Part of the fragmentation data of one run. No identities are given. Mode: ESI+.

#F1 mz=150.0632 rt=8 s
msms = {77.0395: 16, 95.0484: 29, 105.0351: 100, 106.0411: 15}

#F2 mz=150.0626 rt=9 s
msms = {77.0387: 18, 95.0490: 21, 105.0339: 100, 106.0378: 11, 150.0632: 5}

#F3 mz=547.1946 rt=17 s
msms = {233.0761: 15, 337.1050: 100, 338.1062: 20}

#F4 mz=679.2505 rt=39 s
msms = {337.1057: 54, 338.1081: 6, 365.0593: 3, 365.1360: 100, 366.1398: 22, 367.1459: 2}

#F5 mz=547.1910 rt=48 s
msms = {233.0768: 11, 337.1050: 100, 338.1096: 17, 339.1070: 3}

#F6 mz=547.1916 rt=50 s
msms = {233.0783: 11, 337.0240: 3, 337.1052: 100, 338.1080: 17, 339.1112: 4}

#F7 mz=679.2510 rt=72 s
msms = {337.1057: 54, 338.1099: 12, 365.1360: 100, 366.1399: 21, 367.1437: 5}

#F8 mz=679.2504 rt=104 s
msms = {337.1049: 55, 338.1033: 7, 365.1358: 100, 366.1389: 20}

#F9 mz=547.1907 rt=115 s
msms = {233.0776: 13, 337.1048: 100, 338.1089: 19, 339.1096: 3}

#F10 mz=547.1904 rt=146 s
msms = {215.0235: 2, 233.0780: 12, 337.1053: 100, 338.1053: 27, 339.1116: 3}

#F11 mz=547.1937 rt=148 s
msms = {233.0771: 15, 234.0770: 2, 337.1048: 100, 338.1084: 14, 339.1108: 6}

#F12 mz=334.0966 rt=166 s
msms = {105.0329: 21, 106.0368: 4, 149.0594: 100, 150.0643: 12, 151.0663: 2, 179.0043: 2, 197.0102: 2, 215.0246: 5, 285.0619: 3}

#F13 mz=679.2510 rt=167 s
msms = {337.1038: 53, 338.1095: 8, 365.1355: 100, 366.1382: 23, 367.1420: 4}

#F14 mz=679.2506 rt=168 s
msms = {337.1046: 50, 338.1107: 9, 365.1357: 100, 366.1373: 24, 367.1447: 2}

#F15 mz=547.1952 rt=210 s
msms = {233.0780: 14, 337.1048: 100, 338.1080: 16, 339.1082: 4}

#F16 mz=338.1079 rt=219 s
msms = {215.0226: 63, 338.1083: 100}

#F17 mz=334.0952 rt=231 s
msms = {105.0341: 28, 106.0358: 4, 149.0197: 2, 149.0601: 100, 150.0629: 11, 197.0128: 4, 215.0224: 7}

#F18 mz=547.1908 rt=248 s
msms = {233.0768: 14, 337.1053: 100, 338.1082: 21, 339.1127: 3, 407.0520: 3}

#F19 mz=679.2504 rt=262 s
msms = {337.1046: 53, 338.1082: 9, 339.1168: 2, 365.1364: 100, 366.1382: 18}

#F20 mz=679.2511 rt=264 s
msms = {337.1049: 58, 338.1091: 15, 365.1359: 100, 366.1392: 23, 367.1385: 5}

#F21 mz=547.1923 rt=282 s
msms = {233.0790: 15, 337.1061: 100, 338.1089: 16, 407.0556: 4}

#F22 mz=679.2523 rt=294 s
msms = {337.1048: 46, 338.1071: 11, 339.1122: 3, 365.1353: 100, 366.1402: 22, 367.1427: 3}

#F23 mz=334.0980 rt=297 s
msms = {105.0331: 27, 106.0346: 2, 149.0596: 100, 150.0636: 12, 197.0121: 3, 215.0247: 5, 285.0655: 3}

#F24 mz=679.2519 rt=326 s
msms = {337.1060: 49, 338.1049: 6, 339.1075: 2, 365.1371: 100, 366.1390: 20}

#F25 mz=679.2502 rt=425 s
msms = {337.1054: 55, 338.1067: 11, 365.1364: 100, 366.1382: 27, 367.1434: 4, 677.4271: 3}

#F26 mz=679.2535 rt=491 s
msms = {337.1052: 59, 338.1067: 8, 365.0733: 3, 365.1360: 100, 366.1393: 24, 677.4086: 3}

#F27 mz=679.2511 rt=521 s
msms = {337.1042: 52, 338.1099: 10, 365.1360: 100, 366.1400: 24, 677.4113: 2}

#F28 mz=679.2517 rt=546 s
msms = {337.1039: 49, 338.1103: 11, 339.1167: 3, 364.3593: 9, 365.0446: 2, 365.1379: 100, 366.1406: 22, 367.1451: 3, 381.3834: 30, 382.3860: 4, 645.6294: 26, 646.6306: 13, 647.6358: 3, 663.6317: 3}

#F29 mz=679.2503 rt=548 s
msms = {337.1056: 48, 338.1090: 14, 364.3607: 4, 365.1369: 100, 366.1389: 27, 367.1404: 3, 381.3855: 27, 382.3925: 5, 645.6289: 18, 646.6346: 9, 677.4149: 3}

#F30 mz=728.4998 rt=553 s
msms = {117.0902: 4, 337.1067: 17, 338.1032: 7, 725.8232: 4, 728.4961: 100}

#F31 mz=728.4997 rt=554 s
msms = {337.1052: 20, 338.1067: 5, 365.1359: 6, 728.4986: 100}

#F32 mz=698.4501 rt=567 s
msms = {337.1100: 11, 384.3271: 14, 675.4337: 5, 675.9592: 8, 698.4514: 100}

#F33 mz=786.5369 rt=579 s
msms = {337.1100: 15, 786.5367: 100}

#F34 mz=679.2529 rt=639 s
msms = {270.8712: 4, 288.8808: 7, 290.8792: 6, 337.1040: 71, 338.1109: 6, 365.1355: 100, 366.1349: 27, 677.4103: 10}

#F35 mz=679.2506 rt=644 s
msms = {270.8713: 9, 288.8815: 7, 337.1060: 47, 338.1084: 10, 365.1360: 100, 366.1364: 22, 677.4128: 7}

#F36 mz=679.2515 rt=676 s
msms = {288.8835: 7, 290.8703: 6, 337.1056: 53, 338.1048: 10, 365.1343: 100, 366.1393: 26, 677.4056: 11}

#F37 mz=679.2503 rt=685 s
msms = {270.8747: 3, 288.8784: 4, 290.8718: 4, 337.1054: 61, 338.1068: 11, 365.1360: 100, 366.1388: 22, 677.4041: 9}

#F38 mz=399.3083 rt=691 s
msms = {115.9637: 16, 117.9598: 6, 133.9728: 6, 399.3076: 100}

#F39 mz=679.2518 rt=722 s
msms = {272.8687: 5, 288.8767: 6, 337.1049: 43, 338.1062: 10, 365.1364: 100, 366.1397: 22, 677.4089: 9}

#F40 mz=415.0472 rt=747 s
msms = {105.0338: 31, 149.0597: 100, 150.0618: 7, 150.9835: 10, 168.9934: 6, 176.9988: 3, 194.9740: 3, 195.0100: 8, 212.9846: 12, 220.9878: 3, 230.9969: 4, 239.0018: 16, 257.0132: 3, 265.0158: 4, 281.0305: 3, 283.0258: 27, 284.0286: 4}

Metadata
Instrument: maXis
Study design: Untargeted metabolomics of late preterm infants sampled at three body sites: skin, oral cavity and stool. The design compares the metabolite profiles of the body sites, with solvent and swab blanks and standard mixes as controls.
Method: C18 RP-UPLC maXis Impact positive mode
Run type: blank
